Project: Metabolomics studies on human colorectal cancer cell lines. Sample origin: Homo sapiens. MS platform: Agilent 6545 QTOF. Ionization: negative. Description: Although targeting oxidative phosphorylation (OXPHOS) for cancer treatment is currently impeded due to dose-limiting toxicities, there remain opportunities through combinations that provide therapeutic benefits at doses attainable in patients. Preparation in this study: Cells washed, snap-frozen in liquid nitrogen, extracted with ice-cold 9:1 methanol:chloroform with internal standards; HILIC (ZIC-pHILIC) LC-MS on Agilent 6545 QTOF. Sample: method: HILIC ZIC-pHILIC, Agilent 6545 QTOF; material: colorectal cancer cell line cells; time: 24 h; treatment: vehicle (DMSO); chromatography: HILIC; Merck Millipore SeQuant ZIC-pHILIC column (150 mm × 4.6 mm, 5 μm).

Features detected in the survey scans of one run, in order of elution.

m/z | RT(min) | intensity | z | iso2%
418.097 | 13.20 | 4.4e3 | - | -
325.204 | 13.20 | 3.0e3 | - | -
353.101 | 13.20 | 2.5e3 | - | -
108.020 | 13.20 | 2.3e3 | - | -
784.149 | 13.21 | 2.6e3 | 1 | -
170.997 | 13.22 | 6.7e3 | - | -
419.078 | 13.22 | 2.3e3 | - | -
112.028 | 13.22 | 2.3e3 | - | -
477.728 | 13.22 | 2.2e3 | - | -
151.041 | 13.25 | 7.1e3 | - | -
234.955 | 13.25 | 2.1e3 | - | -
339.199 | 13.29 | 3.1e3 | - | -
247.452 | 13.29 | 2.7e3 | - | -
344.040 | 13.29 | 2.6e3 | - | -
394.998 | 13.30 | 5.0e3 | - | -
201.077 | 13.30 | 2.7e3 | - | -
156.944 | 13.30 | 2.1e3 | - | -
219.098 | 13.30 | 2.1e3 | - | -
245.918 | 13.31 | 2.1e3 | - | -
215.091 | 13.31 | 2.1e3 | - | -
231.004 | 13.32 | 4.8e3 | - | -
171.013 | 13.32 | 3.7e3 | - | -
231.087 | 13.32 | 3.4e3 | - | -
96.979 | 13.34 | 5.4e3 | - | -
96.990 | 13.35 | 2.6e3 | - | -
326.187 | 13.35 | 2.1e3 | - | -
120.053 | 13.36 | 4.5e3 | - | -
191.017 | 13.37 | 2.8e3 | - | -
281.002 | 13.38 | 4.2e3 | - | -
337.926 | 13.39 | 5.7e3 | - | -
188.092 | 13.39 | 2.2e3 | - | -
250.976 | 13.40 | 2.1e3 | - | -
344.999 | 13.42 | 4.2e3 | - | -
191.015 | 13.43 | 2.7e3 | - | -
174.971 | 13.43 | 2.5e3 | - | -
444.995 | 13.44 | 3.6e3 | - | -
81.046 | 13.44 | 3.4e3 | - | -
190.997 | 13.45 | 2.1e3 | - | -
179.051 | 13.47 | 8.8e3 | - | -
135.059 | 13.48 | 2.7e3 | - | -
